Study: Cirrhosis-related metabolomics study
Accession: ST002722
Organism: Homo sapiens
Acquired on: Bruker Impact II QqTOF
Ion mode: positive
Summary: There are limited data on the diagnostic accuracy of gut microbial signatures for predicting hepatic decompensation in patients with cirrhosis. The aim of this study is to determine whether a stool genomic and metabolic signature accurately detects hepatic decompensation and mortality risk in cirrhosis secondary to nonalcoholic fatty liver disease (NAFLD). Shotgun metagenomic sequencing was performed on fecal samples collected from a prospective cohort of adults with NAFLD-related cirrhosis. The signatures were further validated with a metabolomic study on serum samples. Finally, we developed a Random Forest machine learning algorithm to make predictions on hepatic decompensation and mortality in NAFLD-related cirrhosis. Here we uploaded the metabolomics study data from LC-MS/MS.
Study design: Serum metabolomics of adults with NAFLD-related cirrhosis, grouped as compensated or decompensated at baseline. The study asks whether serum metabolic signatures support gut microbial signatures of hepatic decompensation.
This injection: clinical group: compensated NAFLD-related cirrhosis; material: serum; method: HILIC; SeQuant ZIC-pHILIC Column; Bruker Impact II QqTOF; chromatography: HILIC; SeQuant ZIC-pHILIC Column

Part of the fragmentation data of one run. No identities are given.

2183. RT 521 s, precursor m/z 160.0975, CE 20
114.1276 100
160.0941 81

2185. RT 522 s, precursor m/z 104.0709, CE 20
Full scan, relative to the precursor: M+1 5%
104.0710 100

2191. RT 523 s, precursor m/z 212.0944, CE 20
123.0094 20
212.0938 100

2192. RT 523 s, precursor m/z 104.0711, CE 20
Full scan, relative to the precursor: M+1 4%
104.0710 100

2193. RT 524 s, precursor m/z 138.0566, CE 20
65.0386 6
67.0541 3
78.0340 4
79.0412 2
92.0496 21
93.0568 6
94.0654 27
95.0695 2
96.0443 2
110.0605 5
138.0541 100

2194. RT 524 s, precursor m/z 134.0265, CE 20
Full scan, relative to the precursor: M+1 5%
88.0219 100
134.0259 11

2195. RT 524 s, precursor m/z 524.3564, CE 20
86.0971 4
104.1075 81
105.1109 5
184.0723 100
185.0747 5
258.1106 3
341.3078 2
504.3457 2
506.3626 9
507.3626 3
522.3546 31

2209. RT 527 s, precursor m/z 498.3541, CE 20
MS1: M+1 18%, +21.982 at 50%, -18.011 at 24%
86.0970 3
104.1075 51
105.1107 3
184.0722 61
185.0754 4
478.3286 6
479.3329 2
496.3404 100

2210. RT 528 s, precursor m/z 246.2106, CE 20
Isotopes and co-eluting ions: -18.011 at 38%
246.2057 100

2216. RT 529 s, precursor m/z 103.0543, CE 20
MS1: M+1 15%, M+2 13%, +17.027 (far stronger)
103.0549 100

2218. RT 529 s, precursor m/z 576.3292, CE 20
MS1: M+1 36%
120.0797 22
166.0851 100
167.0880 16
576.3297 8

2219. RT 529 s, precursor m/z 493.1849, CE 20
86.0969 6
104.1076 87
120.0803 3
166.0854 17
184.0720 100
313.2753 3
478.3309 9

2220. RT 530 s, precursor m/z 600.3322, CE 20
120.0803 19
166.0851 100
600.3367 6

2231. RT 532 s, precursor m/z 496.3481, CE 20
86.0971 4
104.1074 93
105.1108 5
166.0841 5
184.0720 100
185.0751 5
258.1093 3
313.2747 2
478.3298 8
479.3322 3

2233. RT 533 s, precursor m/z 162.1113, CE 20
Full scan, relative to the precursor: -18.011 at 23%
79.0545 3
93.0699 6
103.0545 27
107.0491 3
120.0806 100
131.0482 2
162.1109 9

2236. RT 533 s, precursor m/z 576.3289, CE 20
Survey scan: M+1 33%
120.0804 19
166.0850 100
167.0881 12
576.3342 6

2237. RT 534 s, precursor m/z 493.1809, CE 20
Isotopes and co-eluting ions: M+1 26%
86.0970 4
104.1076 89
105.1104 2
120.0801 6
152.0707 2
166.0854 19
167.0895 3
184.0722 100
185.0761 3
258.1097 3
313.2740 4
478.3298 9

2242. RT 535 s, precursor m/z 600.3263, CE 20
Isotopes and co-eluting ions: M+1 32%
120.0803 19
166.0851 100
167.0883 10
600.3292 4

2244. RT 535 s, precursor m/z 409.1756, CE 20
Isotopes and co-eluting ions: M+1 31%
120.0801 46
166.0849 100
244.0927 27

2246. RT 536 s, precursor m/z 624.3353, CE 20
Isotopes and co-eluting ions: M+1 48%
120.0807 16
166.0852 100
624.3314 8

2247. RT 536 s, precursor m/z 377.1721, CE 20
116.0704 2
120.0798 2
166.0847 4
212.0936 100
213.0960 7
214.0902 5

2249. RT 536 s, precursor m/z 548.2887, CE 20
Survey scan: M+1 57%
116.0703 100
166.0852 9
385.0840 8
546.3573 11
548.2826 29

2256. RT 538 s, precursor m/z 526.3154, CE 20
86.0968 2
104.1074 40
105.1111 3
116.0704 39
117.0733 2
184.0720 46
185.0749 2
506.3615 5
524.3719 100

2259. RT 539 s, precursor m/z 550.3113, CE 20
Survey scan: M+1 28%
70.0666 2
116.0705 100
117.0733 4
548.2809 7
550.3120 2

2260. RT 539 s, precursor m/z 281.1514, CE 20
70.0655 17
116.0706 100
117.0740 5

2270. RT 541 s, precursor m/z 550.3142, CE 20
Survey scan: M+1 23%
70.0660 3
116.0705 100
117.0731 5
548.2847 6
550.3126 2

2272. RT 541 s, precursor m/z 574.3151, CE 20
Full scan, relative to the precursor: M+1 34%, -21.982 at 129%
116.0702 100
117.0738 5
166.0851 11

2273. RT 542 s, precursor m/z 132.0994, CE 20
77.0383 6
86.0965 100
87.0999 6
103.0546 41
105.0450 12

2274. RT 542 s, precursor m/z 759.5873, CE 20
116.0705 4
184.0717 100
185.0761 5
212.0930 4
327.1577 4

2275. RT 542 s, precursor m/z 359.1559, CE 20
70.0651 12
116.0706 100
